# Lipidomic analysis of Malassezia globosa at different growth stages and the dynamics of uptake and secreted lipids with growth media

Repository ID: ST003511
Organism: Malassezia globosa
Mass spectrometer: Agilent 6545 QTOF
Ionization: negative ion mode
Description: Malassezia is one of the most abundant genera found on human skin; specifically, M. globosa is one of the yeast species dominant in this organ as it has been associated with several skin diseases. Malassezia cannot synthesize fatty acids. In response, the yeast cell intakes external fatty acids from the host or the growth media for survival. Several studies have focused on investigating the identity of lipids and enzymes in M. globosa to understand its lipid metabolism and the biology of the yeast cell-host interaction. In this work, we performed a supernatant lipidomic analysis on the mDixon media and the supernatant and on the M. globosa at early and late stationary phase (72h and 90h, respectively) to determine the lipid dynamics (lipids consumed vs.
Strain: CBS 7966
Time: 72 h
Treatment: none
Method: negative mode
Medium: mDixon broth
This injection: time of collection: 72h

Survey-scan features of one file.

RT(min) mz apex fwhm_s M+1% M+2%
14.55 1054.250 1.0e3 4 85 -
14.56 1166.266 1.7e3 4 - -
14.56 1122.260 1.3e3 5 91 -
14.56 218.014 9.9e2 16 - -
14.56 461.332 9.6e2 7 - -
14.56 1195.276 1.6e3 4 100 95
14.56 1194.276 9.7e2 4 - -
14.57 529.324 1.0e3 7 - -
14.57 158.035 1.0e3 3 - -
14.57 119.025 9.9e2 7 - -
14.58 490.319 8.7e2 22 - -
14.59 160.009 1.1e3 8 - -
14.60 104.001 1.6e3 3 - -
14.60 265.149 1.0e3 14 - -
14.61 129.004 1.1e3 3 - -
14.62 473.311 1.0e3 11 - -
14.62 102.005 9.0e2 14 - -
14.65 1033.259 1.3e3 6 96 93
14.65 192.015 1.2e3 4 - -
14.66 176.020 1.4e3 2 - -
14.66 231.012 1.2e3 7 - -
14.68 293.179 1.5e3 7 - -
14.69 202.998 1.0e3 1 - -
14.69 461.331 9.5e2 15 - -
14.70 129.001 1.2e3 5 - -
14.70 262.039 9.0e2 8 - -
14.71 284.269 1.4e3 3 - -
14.71 139.007 1.3e3 7 - -
14.71 116.026 1.2e3 2 - -
14.71 246.066 9.7e2 2 - -
14.73 221.024 1.3e3 4 - -
14.73 245.028 9.3e2 4 - -
14.74 134.895 1.1e3 4 - -
14.75 107.025 9.5e2 11 - -
14.75 186.956 8.9e2 3 - -
14.79 219.012 9.4e2 7 - -
14.79 136.863 8.9e2 5 - -
14.81 529.321 9.1e2 9 - -
14.82 109.041 9.0e2 6 - -
14.83 131.026 9.2e2 2 - -
14.84 206.014 1.7e3 13 - -
14.84 245.029 9.7e2 9 - -
14.84 503.322 9.2e2 16 - -
14.84 337.207 8.9e2 17 - -
14.85 173.010 1.5e3 4 - -
14.85 247.023 1.3e3 4 - -
14.85 415.319 9.0e2 5 - -
14.87 128.999 1.3e3 9 - -
14.87 162.007 1.0e3 8 - -
14.87 501.323 9.9e2 3 - -
14.87 118.996 1.0e3 2 - -
14.88 875.146 9.4e2 5 74 -
14.88 125.900 9.7e2 8 - -
14.88 217.017 8.7e2 4 - -
14.89 160.009 1.3e3 7 - -
14.91 142.925 1.0e3 3 - -
14.94 129.001 9.9e2 5 - -
14.95 134.895 9.7e2 2 - -
14.95 218.053 1.1e3 8 - -
14.95 220.012 9.8e2 6 - -
14.96 104.001 1.4e3 2 - -
14.96 159.020 1.2e3 3 - -
14.96 109.041 9.1e2 15 - -
14.97 461.330 8.8e2 11 - -
15.00 1085.130 1.1e3 5 - -
15.02 489.320 1.7e3 2 - -
15.02 116.928 1.3e3 3 - -
15.02 1086.131 1.2e3 4 99 -
15.02 415.323 9.2e2 9 - -
15.03 235.023 1.3e3 16 - -
15.03 168.836 1.1e3 4 - -
15.07 429.303 1.3e3 16 32 -
15.08 105.017 1.6e3 12 - -
15.09 192.015 1.1e3 21 - -
15.09 233.030 9.1e2 5 - -
15.10 219.028 1.9e3 5 - -
15.10 193.012 1.2e3 8 - -
15.11 989.234 1.8e3 4 - -
15.11 988.236 9.0e2 7 - -
15.12 246.027 1.8e3 8 - -
15.12 729.617 1.5e3 8 - -
15.12 136.863 1.0e3 3 - -
15.12 557.334 9.2e2 9 - -
15.12 990.233 1.7e3 5 73 50
15.12 451.294 1.7e3 11 - -
15.12 165.041 1.0e3 6 - -
15.12 102.005 9.3e2 5 - -
15.13 230.014 1.2e3 6 - -
15.13 236.022 1.2e3 2 - -
15.13 275.020 1.0e3 7 - -
15.13 111.010 9.9e2 5 - -
15.13 189.021 9.2e2 4 - -
15.13 607.459 8.8e2 10 - -
15.13 471.382 1.0e3 11 - -
15.14 118.997 1.4e3 2 - -
15.14 177.017 1.2e3 6 - -
15.14 490.323 1.0e3 6 - -
15.14 502.325 9.8e2 14 - -
15.14 219.011 9.6e2 12 - -
15.15 262.038 1.0e3 11 - -
15.15 462.313 1.0e3 10 - -
15.15 263.034 9.7e2 3 - -
15.16 503.324 1.1e3 8 - -
15.16 1175.780 1.1e3 8 80 48
15.16 517.322 2.0e3 11 - -
15.16 417.323 1.9e3 9 - -
15.16 156.014 1.7e3 9 - -
15.16 501.307 1.2e3 3 - -
15.16 416.326 8.9e2 12 - -
15.17 265.149 1.2e3 8 - -
15.17 159.022 9.3e2 3 - -
15.17 202.999 8.9e2 10 - -
15.17 128.999 1.4e3 24 - -
15.18 207.010 1.7e3 8 - -
15.18 445.319 1.2e3 7 - -
15.18 239.060 1.0e3 3 - -
15.19 234.027 1.6e3 8 - -
15.19 179.014 1.1e3 5 - -
15.20 218.031 1.5e3 12 - -
15.20 443.351 1.4e3 2 - -
15.20 561.490 1.2e3 10 - -
15.20 176.005 1.2e3 16 - -
15.20 176.020 1.2e3 7 - -
15.20 185.010 8.9e2 12 - -
15.21 218.014 9.3e2 2 - -
15.22 461.330 1.3e3 10 - -
15.22 177.001 1.2e3 3 - -
15.22 233.029 9.8e2 8 - -
15.22 162.893 8.9e2 6 - -
15.22 247.025 1.5e3 20 - -
15.22 503.321 1.0e3 6 - -
15.23 112.007 1.8e3 12 - -
15.25 472.314 1.1e3 22 - -
15.25 128.001 1.7e3 6 - -
15.25 139.007 1.3e3 3 - -
15.27 1025.164 1.5e3 9 103 -
15.27 116.026 1.1e3 3 - -
15.28 1027.163 1.8e3 8 - -
15.28 161.005 1.4e3 4 - -
15.29 415.323 1.3e3 6 - -
15.30 1028.160 1.2e3 6 - -
15.30 173.028 8.8e2 5 - -
15.30 529.323 1.2e3 10 - -
15.31 501.306 1.0e3 2 - -
15.31 119.025 1.0e3 4 - -
15.31 176.003 9.1e2 4 - -
15.32 175.021 1.6e3 10 - -
15.32 160.009 9.4e2 17 - -
15.36 104.001 1.3e3 2 - -
15.37 145.049 1.1e3 3 - -
15.37 158.976 8.7e2 14 - -
15.37 119.025 8.8e2 10 - -
15.38 104.021 1.3e3 2 - -
15.38 129.004 1.1e3 2 - -
15.38 217.035 9.8e2 6 - -
15.39 337.206 1.3e3 2 - -
15.39 231.013 1.3e3 2 - -
15.40 109.041 8.9e2 13 - -
15.40 246.065 1.6e3 1 - -
15.40 123.902 1.4e3 5 - -
15.42 107.025 1.2e3 2 - -
15.44 159.026 1.2e3 2 - -
15.44 134.894 1.2e3 2 - -
15.44 163.003 9.5e2 15 - -
15.46 230.014 1.0e3 4 - -
15.47 173.011 1.8e3 2 - -
15.47 274.021 9.0e2 6 - -
15.48 116.025 1.2e3 2 - -
15.49 159.023 9.9e2 2 - -
15.49 217.034 9.7e2 4 - -
15.51 111.010 1.2e3 2 - -
15.51 501.307 1.0e3 3 - -
15.51 490.318 9.3e2 19 - -
15.52 189.023 1.2e3 2 - -
15.52 192.015 1.1e3 10 - -
15.52 557.369 1.0e3 6 - -
15.52 161.004 1.5e3 2 - -
15.54 462.314 9.5e2 23 - -
15.56 109.041 1.3e3 3 - -
15.56 513.329 1.7e3 24 - -
15.59 221.024 1.1e3 8 - -
15.59 339.328 9.1e2 10 - -
15.61 201.056 1.2e3 2 - -
15.61 309.174 1.1e3 2 - -
15.61 102.005 1.0e3 3 - -
15.62 1028.191 9.6e2 5 - -
15.63 877.145 1.6e3 5 60 -
15.63 1029.194 1.0e3 4 99 -
15.64 219.029 1.5e3 12 - -
15.64 168.836 1.3e3 5 - -
15.64 1286.290 1.0e3 5 - -
15.64 125.900 9.0e2 11 - -
15.65 247.025 1.2e3 9 - -
15.66 1201.289 1.6e3 3 42 44
15.66 235.026 1.3e3 2 - -
15.66 1269.294 1.2e3 5 107 103
15.66 1199.288 1.2e3 4 101 -
15.66 1215.281 9.5e2 4 92 83
15.66 202.999 8.8e2 8 - -
15.67 1240.286 1.6e3 4 - -
